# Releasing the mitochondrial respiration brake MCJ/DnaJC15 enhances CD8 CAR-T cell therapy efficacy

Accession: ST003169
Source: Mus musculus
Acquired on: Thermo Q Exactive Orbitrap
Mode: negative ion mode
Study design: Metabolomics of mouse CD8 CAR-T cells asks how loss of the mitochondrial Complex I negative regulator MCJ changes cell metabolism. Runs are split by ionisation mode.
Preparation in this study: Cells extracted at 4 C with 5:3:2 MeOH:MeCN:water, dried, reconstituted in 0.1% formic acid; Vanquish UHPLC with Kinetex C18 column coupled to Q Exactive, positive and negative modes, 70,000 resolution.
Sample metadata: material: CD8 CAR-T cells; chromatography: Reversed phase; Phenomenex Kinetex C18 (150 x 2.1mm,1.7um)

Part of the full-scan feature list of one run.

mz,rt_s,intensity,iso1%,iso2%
201.957,47,1.9e5,-,-
191.947,47,1.8e5,-,-
314.953,47,1.8e5,-,-
249.961,47,1.6e5,-,-
428.002,47,1.5e5,-,-
304.061,47,1.2e5,-,-
102.934,47,1.2e5,-,-
212.929,47,1.1e5,-,-
198.950,47,1.1e5,-,-
132.030,47,9.4e4,-,-
144.923,47,9.3e4,-,-
158.935,47,8.7e4,-,-
240.049,47,8.2e4,-,-
130.051,47,6.8e4,-,-
140.986,47,6.6e4,-,-
302.533,47,6.4e4,-,-
278.938,47,5.7e4,-,-
171.947,47,6.3e5,-,-
186.847,47,3.0e5,-,-
188.844,47,2.1e5,-,-
565.048,47,2.0e5,-,-
100.934,47,2.0e5,-,-
244.968,47,1.8e5,-,-
328.059,47,1.6e5,-,-
155.952,47,1.3e5,-,-
338.067,47,1.0e5,-,-
241.974,47,8.5e4,-,-
361.996,47,7.5e4,-,-
258.878,47,7.5e4,-,-
404.044,48,4.9e5,-,-
611.145,48,3.6e5,24,-
227.961,48,2.8e5,-,-
187.042,48,2.7e5,-,-
208.974,48,2.6e5,-,-
155.893,48,2.2e5,-,-
247.985,48,2.0e5,-,-
99.926,48,1.9e5,-,-
235.987,48,1.8e5,-,-
98.964,48,1.7e5,-,-
97.959,48,1.7e5,-,-
426.026,48,1.2e5,-,-
242.911,48,1.1e5,-,-
174.041,48,1.1e5,-,-
117.929,48,9.5e4,-,-
628.057,48,6.6e4,-,-
157.901,48,6.1e4,-,-
188.856,48,5.3e4,-,-
199.883,48,3.6e5,-,-
164.948,48,3.2e5,-,-
212.911,48,3.1e5,-,-
226.979,48,3.0e5,-,-
196.923,48,2.7e5,-,-
154.895,48,2.5e5,-,-
198.885,48,2.2e5,-,-
134.895,48,1.8e5,-,-
336.859,48,1.6e5,-,-
179.883,48,1.5e5,-,-
250.847,48,1.5e5,-,-
272.829,48,1.5e5,-,-
115.004,48,1.2e5,-,-
273.827,48,9.4e4,-,-
348.815,48,9.1e4,-,-
172.947,48,8.1e4,-,-
73.029,48,7.7e4,-,-
604.070,48,7.6e4,-,-
189.854,48,5.6e4,-,-
136.892,48,5.6e4,-,-
370.797,48,5.4e4,-,-
127.001,48,3.4e5,-,-
212.901,48,2.2e5,-,-
160.936,48,2.1e5,-,-
186.930,48,1.7e5,-,-
213.899,48,1.4e5,-,-
238.891,48,1.2e5,-,-
267.871,48,1.1e5,-,-
162.955,48,1.0e5,-,-
266.873,48,7.3e4,-,-
200.881,48,7.2e4,-,-
214.896,48,5.6e4,-,-
160.939,48,3.2e5,-,-
137.036,48,2.7e5,-,-
255.822,48,1.0e5,-,-
103.004,48,8.8e4,-,-
257.819,48,8.8e4,-,-
231.885,48,6.8e4,-,-
165.837,49,3.8e5,-,-
163.840,49,3.6e5,-,-
241.856,49,1.4e5,-,-
167.834,49,1.1e5,-,-
190.859,49,9.0e4,-,-
204.944,49,7.9e4,-,-
207.942,49,3.8e5,5,-
80.917,49,3.5e5,-,-
206.944,49,2.8e5,-,-
162.934,49,1.3e5,-,-
243.854,49,8.3e4,-,-
248.960,49,3.9e5,-,-
197.963,49,1.6e5,-,-
208.940,50,1.0e5,-,-
281.014,50,9.7e4,-,-
